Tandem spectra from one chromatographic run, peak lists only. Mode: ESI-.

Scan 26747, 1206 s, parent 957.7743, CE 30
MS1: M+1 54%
- Intense, > 33 %: 121.393 131.804 206.021 297.273

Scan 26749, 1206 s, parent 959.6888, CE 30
- Intense, > 33 %: 103.286 297.611 362.351 531.219 853.515

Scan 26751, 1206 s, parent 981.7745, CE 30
- Intense, > 33 %: 265.218 267.235 279.234 280.237 487.197
- Moderate, 8–33 %: 125.985 426.290 427.942 446.146 598.390

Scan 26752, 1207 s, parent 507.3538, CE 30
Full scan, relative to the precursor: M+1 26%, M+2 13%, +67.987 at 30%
- Intense, > 33 %: 59.014
- Moderate, 8–33 %: 135.135 192.844 403.915 478.911

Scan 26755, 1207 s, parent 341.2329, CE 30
- Intense, > 33 %: 112.986 341.234
- Moderate, 8–33 %: 57.035 184.873

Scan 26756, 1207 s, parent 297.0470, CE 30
- Intense, > 33 %: 134.832 215.093 234.171

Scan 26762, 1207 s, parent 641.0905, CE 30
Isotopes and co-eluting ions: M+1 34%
- Intense, > 33 %: 88.065 94.997 167.355 237.708

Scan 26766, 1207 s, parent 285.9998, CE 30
- Intense, > 33 %: 59.014
- Moderate, 8–33 %: 225.979

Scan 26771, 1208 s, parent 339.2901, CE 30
- Intense, > 33 %: 339.287
- Moderate, 8–33 %: 180.467 208.384

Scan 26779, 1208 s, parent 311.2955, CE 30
- Intense, > 33 %: 223.207 267.196 311.298
- Moderate, 8–33 %: 98.025 197.841

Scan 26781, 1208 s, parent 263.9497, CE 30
- Intense, > 33 %: 59.014

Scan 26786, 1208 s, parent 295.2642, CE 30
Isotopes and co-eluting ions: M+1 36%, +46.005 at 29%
- Intense, > 33 %: 295.265
- Moderate, 8–33 %: 52.952 270.826 292.131

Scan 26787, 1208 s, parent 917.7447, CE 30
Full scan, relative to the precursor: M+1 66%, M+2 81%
- Intense, > 33 %: 427.170 438.033 452.376 712.448

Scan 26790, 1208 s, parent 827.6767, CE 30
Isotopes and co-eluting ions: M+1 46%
- Intense, > 33 %: 182.432 634.633 767.370

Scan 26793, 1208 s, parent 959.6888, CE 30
- Intense, > 33 %: 147.940 194.239 251.135 262.106 424.173 578.405 665.845 676.671 693.132 891.256

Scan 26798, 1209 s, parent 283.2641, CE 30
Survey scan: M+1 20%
- Intense, > 33 %: 283.264
- Faint, ≤ 8 %: 283.198 283.329 283.347

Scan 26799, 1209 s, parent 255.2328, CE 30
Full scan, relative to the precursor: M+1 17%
- Intense, > 33 %: 255.233
- Faint, ≤ 8 %: 87.009 173.046

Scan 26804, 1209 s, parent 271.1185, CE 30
- Intense, > 33 %: 59.014 271.118

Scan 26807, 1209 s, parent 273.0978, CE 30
- Intense, > 33 %: 59.014 213.077 273.100

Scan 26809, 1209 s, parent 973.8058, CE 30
- Intense, > 33 %: 138.809 141.491 253.407 385.522 469.717 735.125

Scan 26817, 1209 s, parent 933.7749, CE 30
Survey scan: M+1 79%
- Intense, > 33 %: 162.426 214.138 230.583 263.678 328.566 387.117

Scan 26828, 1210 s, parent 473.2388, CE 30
- Intense, > 33 %: 59.014
- Moderate, 8–33 %: 262.139 351.757

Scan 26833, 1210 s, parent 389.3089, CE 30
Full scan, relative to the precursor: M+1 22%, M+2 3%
- Intense, > 33 %: 59.014

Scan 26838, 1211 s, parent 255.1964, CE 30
- Intense, > 33 %: 255.199
- Moderate, 8–33 %: 173.045

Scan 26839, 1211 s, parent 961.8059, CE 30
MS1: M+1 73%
- Intense, > 33 %: 217.861 268.830 311.848 952.537 959.807

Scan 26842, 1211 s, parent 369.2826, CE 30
- Intense, > 33 %: 369.284
- Moderate, 8–33 %: 59.014 65.989 80.950 99.008 366.718

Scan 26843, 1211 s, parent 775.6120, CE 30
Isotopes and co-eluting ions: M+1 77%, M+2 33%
- Intense, > 33 %: 715.590
- Moderate, 8–33 %: 305.247 716.595
- Faint, ≤ 8 %: 190.369 455.565

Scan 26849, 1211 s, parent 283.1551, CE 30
- Intense, > 33 %: 283.264
- Faint, ≤ 8 %: 283.197

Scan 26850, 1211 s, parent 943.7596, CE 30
- Intense, > 33 %: 110.441 236.524

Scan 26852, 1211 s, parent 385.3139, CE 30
- Intense, > 33 %: 59.014 120.867 369.283 385.310
- Moderate, 8–33 %: 73.946 106.126

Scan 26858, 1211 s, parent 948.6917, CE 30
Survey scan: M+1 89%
- Intense, > 33 %: 103.576 443.546

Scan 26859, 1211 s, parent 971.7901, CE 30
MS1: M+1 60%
- Intense, > 33 %: 159.543 194.544 406.153 897.047 920.062

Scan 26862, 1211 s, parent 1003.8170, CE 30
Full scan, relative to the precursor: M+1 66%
- Intense, > 33 %: 138.107 172.156 272.735 510.442 671.748 750.684

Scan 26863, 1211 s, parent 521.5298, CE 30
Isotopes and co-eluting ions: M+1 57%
- Intense, > 33 %: 521.533
- Moderate, 8–33 %: 56.146 66.319 66.382 70.655 126.300 166.124

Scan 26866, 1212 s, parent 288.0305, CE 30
- Intense, > 33 %: 59.014
- Moderate, 8–33 %: 203.973 227.973
- Faint, ≤ 8 %: 185.963 228.980

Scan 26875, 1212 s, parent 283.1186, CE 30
- Intense, > 33 %: 283.264
- Faint, ≤ 8 %: 282.252 283.199

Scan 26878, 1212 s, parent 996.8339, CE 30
- Intense, > 33 %: 267.233 281.249 996.829
- Moderate, 8–33 %: 210.946 264.071 279.233 280.237 282.251 283.262

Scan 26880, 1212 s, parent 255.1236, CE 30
- Intense, > 33 %: 255.233
- Faint, ≤ 8 %: 255.163 255.200

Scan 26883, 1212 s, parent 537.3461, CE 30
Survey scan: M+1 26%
- Intense, > 33 %: 59.014 477.324
- Moderate, 8–33 %: 142.831 331.668 398.062 421.698 430.794

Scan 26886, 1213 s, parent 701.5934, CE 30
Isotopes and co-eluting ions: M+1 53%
- Intense, > 33 %: 641.573
- Moderate, 8–33 %: 209.838 272.948 316.542

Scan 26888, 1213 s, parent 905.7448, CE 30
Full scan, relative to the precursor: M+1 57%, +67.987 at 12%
- Intense, > 33 %: 97.484 126.063 139.248 253.722

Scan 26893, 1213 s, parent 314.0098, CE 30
- Intense, > 33 %: 59.014 65.043 91.022

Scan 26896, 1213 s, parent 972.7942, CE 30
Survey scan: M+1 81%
- Intense, > 33 %: 109.097 133.298 137.880 140.643 224.148

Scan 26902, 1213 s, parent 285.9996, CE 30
- Intense, > 33 %: 59.014
- Moderate, 8–33 %: 51.936 115.945 172.844 201.980

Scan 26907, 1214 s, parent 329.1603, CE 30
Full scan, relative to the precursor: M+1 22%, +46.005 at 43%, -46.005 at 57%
- Intense, > 33 %: 59.014 87.009 99.055 329.163

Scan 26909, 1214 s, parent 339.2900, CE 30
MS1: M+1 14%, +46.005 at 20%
- Intense, > 33 %: 339.286
- Moderate, 8–33 %: 60.546 61.413 135.551 146.469

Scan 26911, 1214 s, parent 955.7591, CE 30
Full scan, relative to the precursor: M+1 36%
- Intense, > 33 %: 241.218
- Moderate, 8–33 %: 101.850 242.221 255.234 273.159 476.756 496.944

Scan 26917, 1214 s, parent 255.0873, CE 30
- Intense, > 33 %: 255.233
- Faint, ≤ 8 %: 255.200 255.302

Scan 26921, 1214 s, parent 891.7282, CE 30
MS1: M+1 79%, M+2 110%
- Intense, > 33 %: 97.952 116.944 120.574 501.913

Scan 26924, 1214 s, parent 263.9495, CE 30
- Intense, > 33 %: 55.514 59.014 79.233 120.095

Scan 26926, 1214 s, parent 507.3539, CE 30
- Intense, > 33 %: 59.014 87.009 444.110

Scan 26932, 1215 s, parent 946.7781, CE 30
- Intense, > 33 %: 135.714 174.460 322.249 458.299

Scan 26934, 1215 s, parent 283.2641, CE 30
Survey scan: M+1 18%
- Intense, > 33 %: 283.264
- Faint, ≤ 8 %: 283.199 283.347

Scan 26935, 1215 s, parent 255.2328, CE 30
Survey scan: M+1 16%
- Intense, > 33 %: 255.233
- Faint, ≤ 8 %: 255.162 255.199

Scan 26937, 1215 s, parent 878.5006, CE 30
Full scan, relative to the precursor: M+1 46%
- Intense, > 33 %: 91.772 92.190 113.738 115.762 144.222 209.003 459.208 466.162

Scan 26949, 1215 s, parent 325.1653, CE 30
- Intense, > 33 %: 102.970 138.848 325.169

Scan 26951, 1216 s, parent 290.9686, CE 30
- Intense, > 33 %: 61.988
- Moderate, 8–33 %: 59.014
- Faint, ≤ 8 %: 56.019 218.207

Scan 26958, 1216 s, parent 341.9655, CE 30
- Intense, > 33 %: 112.985
- Moderate, 8–33 %: 61.988 68.996 83.106 302.773

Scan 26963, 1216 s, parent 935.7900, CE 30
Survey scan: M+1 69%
- Intense, > 33 %: 155.525 204.027 258.952 264.090

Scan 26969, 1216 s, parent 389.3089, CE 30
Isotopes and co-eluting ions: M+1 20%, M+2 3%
- Intense, > 33 %: 59.014
- Faint, ≤ 8 %: 369.283

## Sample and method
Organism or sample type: Caenorhabditis elegans
Mass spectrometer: Thermo Orbitrap ID-X Tribrid
Study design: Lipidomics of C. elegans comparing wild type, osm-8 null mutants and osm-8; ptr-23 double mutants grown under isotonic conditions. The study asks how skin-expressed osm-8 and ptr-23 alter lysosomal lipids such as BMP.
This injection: time: day 1 adult; method: negative mode lipidomics, C18; material: whole worms (day 1 adults); genotype: wild type; medium: NGM plates with OP50, 51 mM NaCl
Dataset: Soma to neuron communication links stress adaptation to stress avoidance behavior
